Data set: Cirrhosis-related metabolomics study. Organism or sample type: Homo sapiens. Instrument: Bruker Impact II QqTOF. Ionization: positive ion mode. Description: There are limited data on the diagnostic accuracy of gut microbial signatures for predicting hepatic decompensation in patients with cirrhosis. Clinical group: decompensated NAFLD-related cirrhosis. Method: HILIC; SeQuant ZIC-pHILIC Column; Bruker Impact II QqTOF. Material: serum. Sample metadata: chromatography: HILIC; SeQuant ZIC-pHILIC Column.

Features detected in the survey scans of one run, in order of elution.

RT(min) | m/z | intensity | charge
5.82 | 112.077 | 6.3e2 | -
5.82 | 891.330 | 5.8e2 | -
5.82 | 615.244 | 5.5e2 | -
5.87 | 651.386 | 2.6e3 | 1
5.87 | 548.294 | 2.1e3 | -
5.87 | 158.082 | 1.9e3 | -
5.87 | 319.129 | 1.9e3 | -
5.87 | 921.339 | 1.9e3 | -
5.87 | 167.057 | 1.8e3 | -
5.87 | 644.401 | 1.7e3 | 1
5.87 | 841.278 | 1.7e3 | 1
5.87 | 586.361 | 1.6e3 | -
5.87 | 631.246 | 1.4e3 | -
5.87 | 449.339 | 1.2e3 | -
5.87 | 629.260 | 1.1e3 | -
5.87 | 767.294 | 9.8e2 | 2
5.87 | 642.231 | 9.2e2 | 1
5.87 | 876.552 | 8.7e2 | -
5.87 | 665.247 | 7.9e2 | -
5.87 | 479.202 | 7.8e2 | -
5.87 | 648.211 | 6.9e2 | -
5.87 | 613.265 | 5.3e2 | -
5.87 | 338.343 | 3.9e2 | -
5.92 | 445.705 | 1.6e3 | -
5.92 | 478.151 | 1.5e3 | -
5.92 | 547.306 | 1.5e3 | -
5.92 | 704.277 | 1.4e3 | 1
5.92 | 824.846 | 1.1e3 | 2
5.92 | 176.075 | 1.1e3 | -
5.92 | 631.403 | 1.1e3 | -
5.92 | 625.374 | 1.1e3 | -
5.92 | 103.112 | 9.8e2 | -
5.92 | 125.072 | 9.0e2 | -
5.92 | 454.292 | 9.0e2 | -
5.92 | 795.303 | 8.0e2 | -
5.92 | 536.206 | 7.9e2 | -
5.92 | 796.454 | 7.1e2 | 1
5.92 | 287.141 | 6.4e2 | -
5.92 | 547.360 | 5.9e2 | -
5.92 | 864.520 | 4.4e2 | -
5.97 | 845.409 | 2.3e3 | 1
5.97 | 463.173 | 1.4e3 | -
5.97 | 584.348 | 1.3e3 | -
5.97 | 169.123 | 1.2e3 | -
5.97 | 111.044 | 9.6e2 | -
5.97 | 627.383 | 7.9e2 | -
5.97 | 518.115 | 5.2e2 | -
5.97 | 685.431 | 5.1e2 | -
5.97 | 177.077 | 4.9e2 | -
6.02 | 221.092 | 2.3e3 | -
6.02 | 481.183 | 1.8e3 | 1
6.02 | 909.373 | 1.7e3 | 1
6.02 | 543.281 | 1.5e3 | 1
6.02 | 612.372 | 1.4e3 | 1
6.02 | 597.364 | 1.2e3 | -
6.02 | 758.333 | 7.4e2 | -
6.02 | 346.204 | 7.1e2 | -
6.02 | 841.421 | 6.6e2 | -
6.02 | 182.082 | 6.4e2 | -
6.02 | 542.323 | 6.2e2 | -
6.02 | 168.066 | 6.2e2 | -
6.02 | 630.263 | 5.8e2 | -
6.07 | 224.092 | 1.0e3 | -
6.07 | 863.520 | 1.0e3 | -
6.07 | 669.394 | 9.7e2 | 1
6.07 | 732.330 | 7.9e2 | -
6.07 | 202.107 | 7.7e2 | -
6.07 | 602.355 | 6.8e2 | -
6.07 | 712.331 | 6.1e2 | -
6.07 | 359.096 | 5.7e2 | -
6.07 | 423.209 | 5.6e2 | -
6.07 | 541.265 | 5.6e2 | -
6.07 | 933.531 | 4.8e2 | -
6.12 | 940.346 | 2.5e3 | -
6.12 | 527.251 | 1.8e3 | 1
6.12 | 183.067 | 1.8e3 | -
6.12 | 563.304 | 1.1e3 | -
6.12 | 784.583 | 5.8e2 | -
6.12 | 136.075 | 4.6e2 | -
6.17 | 693.360 | 2.4e3 | 1
6.17 | 706.293 | 2.1e3 | 1
6.17 | 656.245 | 1.5e3 | -
6.17 | 344.189 | 8.2e2 | -
6.17 | 638.235 | 6.2e2 | -
6.17 | 493.181 | 6.0e2 | -
6.17 | 675.538 | 5.6e2 | -
6.22 | 875.419 | 2.1e3 | -
6.22 | 922.338 | 1.0e3 | -
6.22 | 504.212 | 6.9e2 | -
6.22 | 142.087 | 6.4e2 | -
6.22 | 877.425 | 5.2e2 | -
6.26 | 153.059 | 2.2e3 | -
6.26 | 386.172 | 2.0e3 | 1
6.26 | 793.296 | 1.4e3 | -
6.26 | 953.319 | 7.0e2 | -
6.26 | 519.326 | 6.5e2 | -
6.26 | 547.360 | 5.9e2 | -
6.26 | 681.238 | 5.0e2 | -
6.26 | 201.112 | 3.7e2 | -
6.31 | 891.403 | 2.1e3 | 1
6.31 | 165.076 | 1.9e3 | -
6.31 | 157.048 | 1.6e3 | -
6.31 | 786.600 | 1.2e3 | -
6.31 | 478.194 | 1.1e3 | -
6.31 | 633.255 | 1.1e3 | 1
6.31 | 129.055 | 1.0e3 | -
6.31 | 491.165 | 8.5e2 | -
6.31 | 305.086 | 8.0e2 | -
6.31 | 657.251 | 6.8e2 | -
6.31 | 818.184 | 6.7e2 | 1
6.31 | 705.277 | 5.8e2 | -
6.31 | 708.294 | 4.9e2 | -
6.31 | 144.983 | 4.5e2 | -
6.36 | 779.318 | 2.7e3 | 1
6.36 | 98.060 | 2.7e3 | -
6.36 | 81.033 | 2.6e3 | -
6.36 | 71.049 | 2.3e3 | -
6.36 | 430.198 | 2.0e3 | -
6.36 | 381.181 | 1.7e3 | -
6.36 | 649.251 | 1.7e3 | 1
6.36 | 631.240 | 1.3e3 | -
6.36 | 284.112 | 1.3e3 | -
6.36 | 227.104 | 8.8e2 | -
6.36 | 600.257 | 8.8e2 | -
6.36 | 680.266 | 7.0e2 | -
6.36 | 782.574 | 6.3e2 | -
6.36 | 447.187 | 5.9e2 | -
6.36 | 562.322 | 5.7e2 | -
6.36 | 662.408 | 5.3e2 | -
6.41 | 794.339 | 1.9e3 | 1
6.41 | 747.331 | 1.5e3 | -
6.41 | 131.071 | 1.5e3 | -
6.41 | 912.861 | 1.4e3 | 2
6.41 | 149.081 | 1.2e3 | -
6.41 | 775.295 | 1.1e3 | -
6.41 | 302.104 | 1.1e3 | -
6.41 | 709.358 | 1.0e3 | -
6.41 | 137.046 | 9.7e2 | -
6.41 | 821.267 | 7.9e2 | -
6.41 | 151.097 | 7.1e2 | -
6.41 | 510.328 | 6.4e2 | -
6.41 | 766.317 | 5.1e2 | -
6.46 | 209.102 | 2.6e3 | -
6.46 | 226.129 | 2.4e3 | -
6.46 | 145.050 | 1.9e3 | -
6.46 | 864.309 | 1.5e3 | 1
6.46 | 559.278 | 1.2e3 | -
6.46 | 113.060 | 1.0e3 | -
6.46 | 703.285 | 9.1e2 | -
6.46 | 115.076 | 9.0e2 | -
6.46 | 941.349 | 8.9e2 | -
6.46 | 499.346 | 6.7e2 | -
6.46 | 715.146 | 6.3e2 | -
6.46 | 526.375 | 5.7e2 | -
6.46 | 848.316 | 5.5e2 | -
6.51 | 679.262 | 1.4e3 | -
6.51 | 655.233 | 8.6e2 | -
6.51 | 85.028 | 6.6e2 | -
6.51 | 149.024 | 4.8e2 | -
6.51 | 161.081 | 4.6e2 | -
6.55 | 912.360 | 1.5e3 | -
6.55 | 143.071 | 7.7e2 | -
6.55 | 159.066 | 6.9e2 | -
6.55 | 482.357 | 6.5e2 | -
6.55 | 166.086 | 5.4e2 | -
6.55 | 734.573 | 4.0e2 | -
6.55 | 835.306 | 3.8e2 | -
6.60 | 953.333 | 1.8e3 | 1
6.60 | 222.080 | 1.2e3 | -
6.60 | 200.092 | 1.2e3 | -
6.60 | 263.103 | 1.1e3 | -
6.60 | 332.139 | 6.7e2 | -
6.60 | 479.262 | 6.2e2 | -
6.60 | 183.102 | 5.8e2 | -
6.65 | 333.145 | 1.9e3 | -
6.65 | 654.230 | 1.5e3 | -
6.65 | 648.399 | 1.5e3 | -
6.65 | 171.078 | 1.4e3 | -
6.65 | 759.575 | 1.4e3 | -
6.65 | 658.230 | 1.3e3 | -
6.65 | 240.103 | 1.1e3 | -
6.65 | 443.191 | 9.0e2 | -
6.65 | 632.373 | 6.3e2 | -
6.65 | 452.330 | 5.2e2 | -
6.65 | 809.285 | 4.6e2 | -
6.70 | 722.288 | 1.8e3 | 1
6.70 | 298.098 | 1.5e3 | -
6.70 | 176.093 | 1.2e3 | -
6.70 | 517.332 | 1.0e3 | -
6.70 | 631.370 | 9.5e2 | -
6.70 | 162.059 | 9.0e2 | -
6.70 | 572.364 | 7.6e2 | 2
6.70 | 418.143 | 7.2e2 | -
6.70 | 776.299 | 6.8e2 | -
6.70 | 761.590 | 6.4e2 | -
6.70 | 454.289 | 5.4e2 | -
6.70 | 757.276 | 5.0e2 | -
6.75 | 116.071 | 1.7e3 | -
6.75 | 433.206 | 1.0e3 | -
6.75 | 618.266 | 9.7e2 | -
6.75 | 663.269 | 9.7e2 | -
6.75 | 210.077 | 9.6e2 | -
6.75 | 474.235 | 8.7e2 | -
6.75 | 600.254 | 8.5e2 | -
6.75 | 794.298 | 8.2e2 | -
6.75 | 168.069 | 7.8e2 | -
6.75 | 782.564 | 6.6e2 | -
6.75 | 548.371 | 5.4e2 | -
6.75 | 493.182 | 5.0e2 | -
6.75 | 787.608 | 3.8e2 | -
6.80 | 162.077 | 2.6e3 | -
6.80 | 758.570 | 2.6e3 | -
6.80 | 420.160 | 2.5e3 | 1
6.80 | 494.193 | 1.4e3 | -
6.80 | 101.060 | 1.0e3 | -
6.80 | 576.256 | 7.7e2 | -
6.80 | 565.351 | 6.1e2 | -
6.80 | 783.572 | 5.9e2 | -
6.84 | 621.242 | 1.9e3 | 1
6.84 | 119.071 | 1.4e3 | -
6.84 | 377.134 | 8.7e2 | -
6.84 | 202.144 | 8.5e2 | -
6.84 | 352.104 | 7.9e2 | -
6.84 | 144.103 | 6.7e2 | -
6.84 | 784.579 | 5.9e2 | -
6.84 | 768.303 | 4.5e2 | -
6.89 | 606.230 | 2.2e3 | 1
6.89 | 133.033 | 1.4e3 | -
6.89 | 658.224 | 1.4e3 | 1
6.89 | 369.129 | 1.3e3 | -
6.89 | 139.051 | 1.0e3 | -
6.89 | 296.116 | 9.4e2 | -
6.89 | 779.309 | 9.3e2 | -
6.89 | 729.364 | 8.1e2 | -
6.89 | 513.300 | 6.9e2 | -
6.89 | 627.895 | 5.8e2 | -
6.94 | 137.081 | 2.2e3 | -
6.94 | 487.285 | 9.6e2 | -
6.94 | 334.093 | 7.9e2 | -
6.94 | 201.112 | 5.2e2 | -
6.94 | 892.408 | 4.5e2 | -
6.99 | 245.077 | 2.7e3 | -
6.99 | 362.144 | 2.2e3 | -
6.99 | 485.269 | 1.9e3 | -
6.99 | 403.281 | 1.3e3 | -
6.99 | 953.326 | 1.1e3 | -
6.99 | 219.123 | 7.5e2 | -
6.99 | 589.288 | 6.9e2 | -
6.99 | 641.368 | 6.6e2 | -
6.99 | 281.106 | 6.3e2 | -
6.99 | 923.352 | 5.0e2 | -
6.99 | 313.153 | 4.3e2 | -
7.04 | 372.187 | 2.3e3 | -
7.04 | 705.273 | 6.2e2 | -
7.04 | 434.139 | 5.8e2 | -
7.04 | 706.277 | 5.8e2 | -
7.04 | 633.357 | 5.3e2 | -
7.04 | 768.303 | 4.5e2 | -
7.09 | 235.108 | 1.2e3 | -
7.09 | 521.176 | 9.6e2 | -
7.09 | 606.294 | 4.2e2 | -
7.14 | 247.093 | 2.5e3 | -
7.14 | 405.152 | 1.7e3 | -
7.14 | 586.360 | 1.1e3 | 1
7.14 | 899.393 | 5.2e2 | -
7.19 | 377.141 | 2.5e3 | -
7.19 | 510.354 | 1.4e3 | -
7.19 | 133.050 | 1.1e3 | -
7.19 | 183.071 | 1.0e3 | -
7.19 | 447.188 | 9.7e2 | -
7.24 | 188.072 | 2.4e3 | -
7.24 | 552.333 | 1.0e3 | -
7.24 | 590.307 | 7.2e2 | -
7.29 | 153.041 | 2.5e3 | -
7.29 | 281.114 | 1.2e3 | -
7.29 | 160.134 | 9.9e2 | -
7.29 | 127.040 | 8.0e2 | -
7.29 | 551.319 | 5.9e2 | -
7.33 | 118.050 | 1.5e3 | -
7.33 | 807.309 | 1.5e3 | -
7.33 | 186.088 | 1.4e3 | -
7.33 | 345.082 | 1.1e3 | -
7.33 | 362.108 | 1.1e3 | -
7.33 | 585.357 | 8.2e2 | -
7.33 | 905.392 | 8.2e2 | -
7.33 | 824.854 | 7.4e2 | -
7.33 | 650.266 | 7.2e2 | -
7.33 | 459.253 | 7.2e2 | -
7.33 | 151.040 | 5.3e2 | -
7.33 | 393.165 | 4.1e2 | -
7.38 | 197.114 | 2.3e3 | -
7.38 | 298.115 | 1.5e3 | -
7.38 | 596.192 | 1.3e3 | 1
7.38 | 583.344 | 6.2e2 | -
7.38 | 633.366 | 5.3e2 | -
7.43 | 571.225 | 1.5e3 | -
7.43 | 480.213 | 1.2e3 | -
7.43 | 281.141 | 9.7e2 | -
7.43 | 559.343 | 7.3e2 | -
7.43 | 303.121 | 6.2e2 | -
7.43 | 732.553 | 5.2e2 | -
7.43 | 302.101 | 5.1e2 | -
7.43 | 568.337 | 4.7e2 | -
7.48 | 557.325 | 9.1e2 | -
7.48 | 623.223 | 9.0e2 | -
7.48 | 479.164 | 5.1e2 | -
7.48 | 433.317 | 5.0e2 | -
7.53 | 86.096 | 2.6e3 | -
7.53 | 162.056 | 2.1e3 | -
7.53 | 338.085 | 7.3e2 | -
7.53 | 302.121 | 6.7e2 | -
7.53 | 131.118 | 6.2e2 | -
7.53 | 463.172 | 4.8e2 | -
7.53 | 757.282 | 4.7e2 | -
7.58 | 114.067 | 2.5e3 | -
7.58 | 148.044 | 1.6e3 | -
7.58 | 531.311 | 1.5e3 | -
7.58 | 555.311 | 1.4e3 | -
7.58 | 233.113 | 1.4e3 | -
7.58 | 282.134 | 9.9e2 | -
7.58 | 257.114 | 9.9e2 | -
7.58 | 824.348 | 9.2e2 | -
7.58 | 786.601 | 9.0e2 | 1
7.58 | 86.060 | 8.5e2 | -
7.58 | 722.280 | 7.0e2 | -
7.58 | 782.570 | 6.9e2 | -
7.58 | 529.296 | 6.9e2 | -
7.58 | 482.362 | 6.0e2 | -
7.63 | 775.318 | 2.8e3 | 1
7.63 | 194.104 | 2.5e3 | -
7.63 | 162.054 | 1.5e3 | -
7.63 | 266.123 | 1.3e3 | -
7.63 | 232.129 | 1.3e3 | -
7.63 | 704.277 | 1.3e3 | -
7.63 | 104.071 | 1.0e3 | -
7.63 | 168.069 | 8.8e2 | -
7.63 | 111.045 | 8.7e2 | -
7.63 | 784.591 | 8.5e2 | -
7.63 | 686.127 | 6.7e2 | -
7.63 | 125.072 | 6.3e2 | -
7.63 | 631.248 | 5.7e2 | -
7.63 | 655.229 | 5.7e2 | -
7.63 | 191.165 | 4.9e2 | -
7.63 | 637.272 | 4.0e2 | -
7.67 | 167.092 | 2.8e3 | -
7.67 | 131.071 | 1.7e3 | -
7.67 | 246.207 | 1.5e3 | -
7.67 | 164.093 | 1.3e3 | -
7.67 | 701.560 | 1.3e3 | -
7.67 | 153.023 | 1.1e3 | -
7.67 | 675.546 | 9.1e2 | -
7.67 | 603.369 | 7.4e2 | -
7.67 | 785.583 | 4.5e2 | -
7.72 | 480.245 | 1.1e3 | -
7.72 | 319.129 | 9.9e2 | -
7.72 | 159.077 | 8.0e2 | -
7.72 | 761.592 | 7.0e2 | -
7.72 | 219.098 | 6.9e2 | -
7.72 | 113.060 | 6.6e2 | -
7.77 | 183.052 | 6.3e2 | -
7.77 | 624.224 | 5.6e2 | -
7.82 | 133.050 | 1.1e3 | -
7.82 | 447.223 | 7.6e2 | -
7.82 | 445.705 | 7.2e2 | -
7.82 | 215.114 | 6.3e2 | -
7.82 | 888.891 | 5.1e2 | -
7.82 | 496.162 | 4.1e2 | -
7.87 | 328.140 | 1.8e3 | -
7.88 | 469.174 | 1.9e3 | 1
7.88 | 144.067 | 1.4e3 | -
7.88 | 281.099 | 8.5e2 | -
7.91 | 144.087 | 2.4e3 | -
7.91 | 864.410 | 7.4e2 | -
7.95 | 202.156 | 2.0e3 | -
7.95 | 87.044 | 1.9e3 | -
7.95 | 140.093 | 1.2e3 | -
7.95 | 759.569 | 9.3e2 | -
7.95 | 447.227 | 7.7e2 | -
7.95 | 102.055 | 6.3e2 | -
8.00 | 84.081 | 1.2e3 | -
8.00 | 189.089 | 1.0e3 | -
8.00 | 539.165 | 6.9e2 | -
8.00 | 578.416 | 5.9e2 | -
8.05 | 199.064 | 2.5e3 | -
8.10 | 140.069 | 2.3e3 | -
8.14 | 491.307 | 9.6e2 | -
8.14 | 314.125 | 6.9e2 | -
8.19 | 938.966 | 2.3e3 | -
8.19 | 224.113 | 1.4e3 | -
8.19 | 182.103 | 9.4e2 | -
8.19 | 106.051 | 7.5e2 | -
8.19 | 187.072 | 5.0e2 | -
8.24 | 176.140 | 1.5e3 | -
8.24 | 186.077 | 1.0e3 | -
8.24 | 160.098 | 6.3e2 | -
8.29 | 155.046 | 2.7e3 | -
8.29 | 179.046 | 2.1e3 | -
8.29 | 167.092 | 1.3e3 | -
8.29 | 202.120 | 1.0e3 | -
8.29 | 199.098 | 6.0e2 | -
